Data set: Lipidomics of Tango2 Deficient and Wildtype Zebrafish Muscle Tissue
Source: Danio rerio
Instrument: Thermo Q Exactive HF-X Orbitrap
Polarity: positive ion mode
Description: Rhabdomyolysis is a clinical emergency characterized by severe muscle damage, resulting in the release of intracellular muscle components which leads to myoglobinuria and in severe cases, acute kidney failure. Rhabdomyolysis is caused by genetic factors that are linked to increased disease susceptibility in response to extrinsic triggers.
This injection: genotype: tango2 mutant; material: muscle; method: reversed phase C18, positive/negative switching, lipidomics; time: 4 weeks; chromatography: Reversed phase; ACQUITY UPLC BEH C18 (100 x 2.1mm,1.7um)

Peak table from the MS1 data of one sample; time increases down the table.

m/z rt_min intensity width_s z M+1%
864.5897 8.77 7.8e5 6 - -
784.4893 8.77 6.8e5 8 - -
612.5565 8.80 1.7e6 10 1 45
950.7314 8.80 7.3e5 10 - -
230.2480 8.80 4.8e5 14 - -
907.3641 8.82 2.6e6 14 2 125
429.3728 8.82 2.1e6 26 1 27
569.3637 8.82 9.5e5 8 - -
760.6741 8.82 8.5e5 11 - -
668.3718 8.82 8.1e5 7 - -
556.4425 8.82 5.3e5 34 - -
553.3902 8.84 5.0e6 8 1 33
1013.4276 8.84 2.7e6 15 2 118
488.4653 8.84 2.6e6 8 - -
537.4163 8.84 2.5e6 10 1 28
690.5072 8.84 2.0e6 10 1 41
846.6031 8.84 1.9e6 8 1 51
489.4692 8.84 1.7e6 7 - -
1275.5160 8.84 1.3e6 15 - -
505.4433 8.84 1.1e6 5 - -
1796.6968 8.86 8.2e6 19 1 114
464.4466 8.86 3.6e6 8 - -
465.4503 8.86 2.0e6 7 - -
504.4388 8.86 1.9e6 8 - -
719.4789 8.86 1.4e6 7 - -
222.2217 8.86 1.3e6 7 - -
738.5428 8.89 7.3e6 11 1 49
908.2597 8.89 1.6e6 89 - -
340.3938 8.89 1.4e6 50 - -
1505.5612 8.89 1.3e6 26 1 142
272.2584 8.89 1.1e6 120 - -
1525.6575 8.89 1.1e6 19 - -
1060.2946 8.89 9.8e5 122 - -
1512.6487 8.89 8.0e5 11 - -
563.0742 8.89 7.7e5 10 - -
1037.2699 8.89 6.6e5 16 - -
910.5097 8.89 6.2e5 5 - -
659.5993 8.89 5.3e5 11 - -
868.5264 8.91 8.9e6 8 1 56
671.5034 8.91 7.8e6 8 1 44
1660.1325 8.91 5.3e6 5 1 87
776.5202 8.91 4.5e6 10 1 45
562.5671 8.91 3.5e6 8 1 38
793.4783 8.91 3.0e6 7 1 45
681.5518 8.91 2.7e6 7 1 59
218.8716 8.91 2.6e6 11 - -
721.4582 8.91 2.4e6 7 1 59
760.5491 8.91 2.0e6 7 1 54
1526.6591 8.91 2.0e6 16 1 65
1726.4653 8.91 1.5e6 162 - -
736.4934 8.91 1.5e6 5 - -
1584.1015 8.91 1.4e6 5 1 108
1039.4856 8.91 1.4e6 8 - -
1868.5043 8.91 1.3e6 23 - -
834.5057 8.91 1.2e6 8 - -
315.1680 8.91 1.1e6 488 - -
657.5334 8.91 1.1e6 5 - -
1505.1092 8.91 9.6e5 5 - -
937.5318 8.91 8.7e5 7 - -
225.0429 8.91 7.8e5 72 - -
879.7433 8.91 7.4e5 14 - -
1505.4081 8.91 6.5e5 26 - -
851.5986 8.91 6.3e5 10 - -
365.2779 8.91 5.2e5 7 - -
597.4879 8.93 1.5e6 8 1 41
567.9104 8.93 1.2e6 8 - -
1610.1177 8.93 1.1e6 7 - -
739.5097 8.93 1.0e6 5 - -
1489.5877 8.93 9.1e5 23 1 129
299.0620 8.93 8.1e5 360 - -
601.5170 8.93 8.0e5 36 - -
546.4891 8.93 6.9e5 44 - -
227.2006 8.93 6.8e5 109 - -
629.5473 8.93 5.0e5 9 - -
860.5803 8.96 9.4e6 7 1 46
623.5036 8.96 7.9e6 8 1 48
710.5172 8.96 2.9e6 8 1 44
670.5243 8.96 2.0e6 7 - -
905.5146 8.96 1.6e6 8 - -
1801.4818 8.96 1.1e6 67 - -
694.5445 8.96 1.0e6 7 - -
569.3854 8.96 7.2e5 30 - -
671.5604 8.96 7.2e5 7 - -
861.5272 8.96 7.1e5 5 - -
399.3584 8.96 7.1e5 23 - -
559.5452 8.96 6.5e5 26 - -
601.5558 8.96 6.3e5 14 - -
999.8697 8.96 5.6e5 15 - -
649.5190 8.98 8.5e6 11 1 48
848.5796 8.98 3.6e6 15 1 61
883.5323 8.98 2.2e6 45 - -
874.5551 8.98 2.1e6 9 1 43
928.5833 8.98 2.0e6 8 1 49
663.4176 8.98 1.5e6 11 - -
1511.6434 8.98 8.3e5 16 - -
633.4493 9.00 3.1e6 8 1 50
611.4675 9.00 2.3e6 8 - -
868.5844 9.00 1.8e6 12 - -
628.4938 9.00 1.8e6 8 - -
909.5480 9.00 1.4e6 9 1 55
931.5291 9.00 1.4e6 8 - -
1947.5234 9.00 7.2e5 59 - -
1528.6650 9.00 6.0e5 22 - -
1875.5027 9.00 5.1e5 15 - -
842.5690 9.02 1.9e6 12 1 45
335.2581 9.02 8.7e5 5 - -
896.6180 9.05 2.4e6 8 1 57
918.5421 9.05 2.2e6 8 1 60
788.5595 9.05 1.7e6 12 1 49
582.4734 9.05 1.4e6 5 - -
445.3676 9.05 1.1e6 15 - -
888.6028 9.05 8.2e5 5 - -
589.5560 9.05 8.0e5 41 - -
843.4955 9.05 7.8e5 5 - -
304.3000 9.05 7.4e5 11 - -
1275.5176 9.05 6.8e5 8 - -
683.6581 9.05 5.4e5 23 - -
386.3421 9.07 8.1e6 14 - -
707.6052 9.07 6.0e6 14 1 55
691.6327 9.07 2.2e6 12 1 45
772.7293 9.07 1.5e6 11 - -
649.6525 9.07 1.3e6 15 - -
611.5038 9.07 1.1e6 8 - -
723.5777 9.07 1.0e6 10 - -
381.3843 9.07 6.1e5 12 - -
516.2897 9.07 6.0e5 10 - -
784.7301 9.07 6.0e5 10 - -
403.3691 9.07 5.3e5 7 - -
1403.0667 9.09 1.4e6 18 2 131
1194.8196 9.11 7.9e6 8 1 88
743.6782 9.11 4.9e6 14 1 48
786.7455 9.11 2.0e6 12 1 57
764.5196 9.11 8.8e5 16 1 66
760.6786 9.11 6.3e5 6 - -
752.5212 9.14 2.2e6 11 1 51
798.5629 9.14 1.9e6 15 - -
1215.7500 9.14 1.1e6 7 1 99
736.5462 9.14 1.0e6 15 - -
826.4783 9.14 1.0e6 7 - -
773.7332 9.14 9.1e5 11 - -
477.1356 9.14 5.0e5 12 - -
810.5052 9.16 5.2e6 8 1 48
714.5423 9.16 1.5e6 7 - -
463.3762 9.16 9.8e5 7 - -
816.5118 9.16 8.2e5 7 - -
631.5646 9.16 6.9e5 11 - -
863.5952 9.16 5.6e5 11 - -
494.5661 9.18 6.3e6 8 1 41
898.5949 9.18 3.2e6 15 1 56
882.5245 9.18 3.2e6 75 - -
684.6112 9.18 2.2e6 32 - -
904.6364 9.18 7.7e5 8 - -
573.5609 9.18 6.5e5 11 - -
493.1307 9.21 1.1e6 61 - -
599.5037 9.23 7.6e6 8 1 41
723.5342 9.23 4.1e6 7 1 48
896.5790 9.23 3.4e6 5 - -
738.5079 9.23 2.5e6 9 1 42
437.8012 9.23 1.7e6 8 - -
354.3728 9.23 1.7e6 7 - -
300.2897 9.23 6.2e5 22 - -
791.5780 9.25 6.5e6 8 - -
716.5219 9.25 5.8e6 8 1 51
1140.4748 9.25 2.9e6 23 2 157
597.4875 9.25 2.7e6 11 1 48
881.5171 9.25 2.5e6 18 - -
1536.1021 9.25 1.5e6 12 1 123
1612.1312 9.25 1.4e6 11 1 112
876.4940 9.25 1.3e6 5 - -
886.5476 9.25 1.1e6 5 - -
853.6124 9.25 1.1e6 9 - -
1402.5649 9.25 1.1e6 22 - -
524.3129 9.25 8.0e5 7 - -
455.3335 9.25 7.1e5 60 - -
818.5099 9.27 9.1e6 8 1 49
1560.1007 9.27 8.2e6 7 1 111
1586.1175 9.27 6.3e6 7 1 93
860.5222 9.27 5.5e6 8 1 54
743.4624 9.27 4.3e6 7 1 39
844.5213 9.27 3.7e6 11 1 57
907.5311 9.27 2.3e6 8 - -
1618.0885 9.27 2.0e6 5 1 117
738.6455 9.27 1.8e6 7 - -
368.2347 9.27 1.3e6 7 - -
989.4690 9.27 1.3e6 7 - -
1644.1028 9.27 1.2e6 8 1 88
769.4772 9.27 1.2e6 8 - -
1727.4655 9.27 1.1e6 30 - -
735.5421 9.27 1.1e6 7 - -
628.5870 9.27 7.8e5 20 - -
1653.4458 9.27 6.8e5 23 - -
1113.2903 9.27 6.1e5 16 - -
384.3259 9.29 9.4e6 41 - -
812.5792 9.29 7.2e6 9 1 49
669.6201 9.29 5.6e6 20 1 20
809.6817 9.29 2.6e6 7 - -
1871.5059 9.29 2.5e6 141 - -
387.3452 9.29 2.5e6 17 - -
759.6732 9.29 1.3e6 86 - -
648.6490 9.32 5.6e6 12 - -
752.5590 9.32 5.4e6 16 1 47
673.5196 9.32 4.4e6 9 1 45
677.5595 9.32 1.2e6 5 - -
787.7460 9.32 9.5e5 13 - -
218.8729 9.32 7.5e5 8 - -
563.5515 9.34 4.0e6 7 1 37
659.4640 9.34 1.6e6 9 - -
429.0888 9.34 1.1e6 38 - -
1868.5053 9.34 9.5e5 15 - -
720.4971 9.34 6.8e5 5 - -
1034.4125 9.36 5.1e6 17 2 116
575.5041 9.36 2.8e6 9 1 41
744.6782 9.36 2.5e6 17 - -
904.5813 9.36 1.6e6 8 - -
502.3296 9.36 9.6e5 7 - -
909.2597 9.36 9.5e5 23 - -
546.8806 9.36 9.2e5 64 - -
1208.3327 9.36 8.4e5 119 - -
415.0366 9.36 8.1e5 27 - -
268.9782 9.36 6.0e5 19 - -
1564.1318 9.38 8.7e6 8 1 98
1738.7274 9.38 8.3e6 31 1 119
745.4783 9.38 4.3e6 8 1 41
1741.7366 9.38 3.0e6 28 1 40
750.5080 9.38 2.1e6 8 1 64
991.4831 9.38 1.3e6 8 - -
889.5324 9.38 1.3e6 7 - -
1945.5244 9.38 1.1e6 42 - -
1530.1142 9.38 1.1e6 13 2 95
688.6372 9.38 1.1e6 34 - -
664.6436 9.38 9.4e5 70 - -
773.7331 9.38 7.5e5 11 - -
833.2422 9.38 6.8e5 48 - -
1538.1173 9.41 9.2e6 7 1 84
794.5091 9.41 5.7e6 8 1 56
1512.1008 9.41 3.3e6 7 1 98
743.5688 9.41 2.9e6 7 - -
218.8646 9.41 2.7e6 15 - -
637.5174 9.41 2.5e6 8 1 56
481.1594 9.41 2.5e6 367 - -
719.4643 9.41 2.3e6 8 1 53
727.5941 9.41 1.5e6 7 - -
521.5294 9.41 1.4e6 11 - -
609.4871 9.41 1.1e6 11 - -
381.3841 9.41 8.4e5 11 - -
711.5394 9.41 7.8e5 11 - -
601.5186 9.43 8.2e6 9 1 32
878.3818 9.43 2.8e6 16 2 130
720.5457 9.43 2.3e6 11 - -
1873.5041 9.43 1.6e6 90 - -
701.5610 9.43 8.7e5 9 - -
776.5212 9.45 1.5e6 16 - -
664.5294 9.47 1.6e6 8 - -
786.5059 9.47 1.5e6 8 - -
729.5621 9.47 1.4e6 8 - -
930.5979 9.47 1.3e6 7 - -
635.5019 9.47 1.1e6 12 - -
907.5292 9.50 2.9e6 8 - -
728.5590 9.50 1.8e6 8 - -
490.8173 9.50 1.0e6 49 - -
1944.5259 9.50 9.7e5 102 - -
549.4134 9.50 7.3e5 8 - -
664.4573 9.50 7.1e5 49 - -
635.4647 9.52 9.2e6 5 1 43
740.5589 9.52 8.1e6 8 1 51
724.4334 9.52 7.8e6 8 1 58
630.5101 9.52 7.4e6 7 1 51
668.3716 9.52 4.6e6 7 1 42
741.4608 9.52 4.1e6 5 - -
885.5496 9.52 3.6e6 7 - -
678.4400 9.52 2.3e6 5 - -
1504.4081 9.52 1.5e6 67 - -
251.0467 9.52 8.0e5 11 - -
607.3904 9.54 6.9e6 5 1 41
335.2578 9.54 4.2e6 7 - -
906.6190 9.54 3.4e6 7 - -
814.5391 9.54 3.3e6 7 - -
572.5250 9.54 3.3e6 7 1 50
595.4728 9.54 2.9e6 7 - -
554.5136 9.54 2.2e6 7 - -
767.5766 9.54 1.7e6 5 - -
450.8091 9.56 6.0e6 7 2 65
844.5832 9.56 4.4e6 9 1 67
1799.4849 9.56 3.4e6 106 - -
717.5448 9.56 2.4e6 5 - -
938.5666 9.56 2.2e6 5 - -
301.1523 9.56 2.0e6 546 - -
371.3270 9.56 1.3e6 28 - -
218.8686 9.59 9.5e6 9 - -
772.5289 9.59 6.7e6 7 1 58
1600.1379 9.59 6.6e6 7 1 89
862.5961 9.59 5.9e6 9 1 74
699.5353 9.59 4.9e6 9 1 43
1732.1948 9.59 3.4e6 5 - -
551.3291 9.59 2.8e6 8 - -
201.7668 9.59 2.5e6 7 - -
795.4911 9.59 2.5e6 11 - -
550.3283 9.59 2.5e6 8 - -
1015.4861 9.59 2.0e6 11 - -
1624.1241 9.61 3.7e6 5 - -
785.4502 9.61 2.3e6 8 - -
947.4955 9.61 2.3e6 7 - -
645.4850 9.61 1.9e6 8 - -
574.5615 9.61 1.5e6 13 - -
482.1496 9.61 1.4e6 397 - -
1660.1373 9.63 8.8e6 7 1 92
1597.1358 9.63 4.0e6 7 - -
1626.1475 9.63 3.2e6 9 1 115
1570.1024 9.63 3.1e6 9 1 122
496.3399 9.63 2.7e6 8 - -
913.5291 9.63 1.7e6 12 - -
1576.1371 9.65 5.8e6 9 1 120
1690.1703 9.65 3.4e6 5 - -
369.3515 9.65 2.5e6 9 - -
734.5132 9.65 2.3e6 5 - -
613.5192 9.67 7.7e6 8 1 60
1740.7340 9.67 6.7e6 30 - -
573.4882 9.67 6.6e6 7 - -
601.5184 9.67 6.5e6 11 1 46
714.5072 9.67 5.0e6 8 - -
880.5119 9.67 3.9e6 11 - -
680.5245 9.67 3.5e6 5 - -
580.5773 9.67 3.4e6 8 - -
906.2600 9.67 2.5e6 186 - -
1720.4678 9.67 2.5e6 168 - -
774.5412 9.67 2.2e6 5 - -
363.3297 9.67 2.0e6 21 - -
696.5065 9.67 1.6e6 8 - -
546.8804 9.67 1.4e6 8 - -
716.5585 9.70 6.0e6 7 - -
725.5520 9.70 5.5e6 7 1 62
556.5305 9.70 2.9e6 5 - -
1484.6323 9.70 2.5e6 8 - -
490.8174 9.70 1.6e6 9 - -
1548.1218 9.70 1.6e6 5 - -
780.5161 9.72 7.2e6 8 1 40
880.5850 9.72 5.1e6 9 - -
816.5514 9.72 4.2e6 19 - -
743.6793 9.72 2.4e6 11 - -
776.5791 9.72 2.1e6 11 - -
703.6269 9.72 1.8e6 8 - -
335.2580 9.72 1.7e6 7 - -
1486.6404 9.72 1.3e6 5 - -
327.2529 9.72 9.2e5 5 - -
1005.9289 9.74 8.1e6 16 2 74
717.5445 9.74 6.9e6 7 - -
1506.0865 9.74 6.2e6 9 1 84
346.3333 9.74 5.6e6 7 - -
1532.0919 9.74 3.0e6 5 1 105
1162.4635 9.74 2.7e6 28 2 71
343.2954 9.74 2.7e6 80 - -
299.2580 9.74 2.4e6 7 - -
639.4987 9.74 2.3e6 5 - -
355.2842 9.74 2.2e6 32 - -
1267.5213 9.74 2.0e6 12 - -
763.5366 9.74 2.0e6 7 - -
1483.0959 9.74 1.8e6 5 - -
639.5818 9.74 1.6e6 32 - -
496.4727 9.74 1.5e6 5 - -
383.3160 9.74 1.3e6 7 - -
339.3451 9.74 7.1e5 7 - -
1512.1019 9.76 2.2e6 7 1 102
611.5036 9.76 1.8e6 8 - -
691.5762 9.76 1.5e6 7 - -
241.2356 9.76 1.3e6 7 - -
735.4961 9.79 3.7e6 5 1 46
878.3809 9.79 1.6e6 17 2 103
287.1366 9.79 1.3e6 13 - -
499.5216 9.81 6.5e6 8 1 32
712.5471 9.81 5.7e6 7 1 39
1005.4278 9.81 4.8e6 31 - -
590.5981 9.81 4.5e6 8 - -
754.5749 9.81 3.9e6 9 1 64
385.2737 9.81 3.3e6 8 - -
713.5138 9.81 3.0e6 7 - -
1268.0219 9.81 2.8e6 49 - -
257.2968 9.81 2.7e6 8 - -
898.5939 9.81 2.1e6 7 - -
539.5142 9.81 2.1e6 5 - -
1869.5072 9.81 1.8e6 59 - -
802.4778 9.83 6.2e6 7 1 61
744.4981 9.83 5.8e6 7 - -
770.5323 9.83 5.4e6 5 - -
1470.0573 9.83 5.1e6 4 1 99
218.8657 9.83 5.1e6 13 - -
911.5642 9.83 4.7e6 8 - -
912.5691 9.83 4.4e6 5 - -
928.5912 9.83 4.3e6 7 1 63
1412.0712 9.83 3.8e6 4 - -
933.5477 9.83 3.8e6 7 1 63
1161.9612 9.83 3.4e6 28 1 57
1676.0861 9.83 2.8e6 5 - -
1580.0716 9.83 2.6e6 7 1 124
354.2791 9.83 2.3e6 5 - -
828.4934 9.83 2.3e6 8 - -
690.5437 9.85 6.3e6 8 1 47
824.6182 9.85 5.9e6 11 1 61
1496.0701 9.85 5.7e6 7 1 80
1488.1002 9.85 5.4e6 7 1 89
1572.1038 9.85 4.9e6 5 1 101
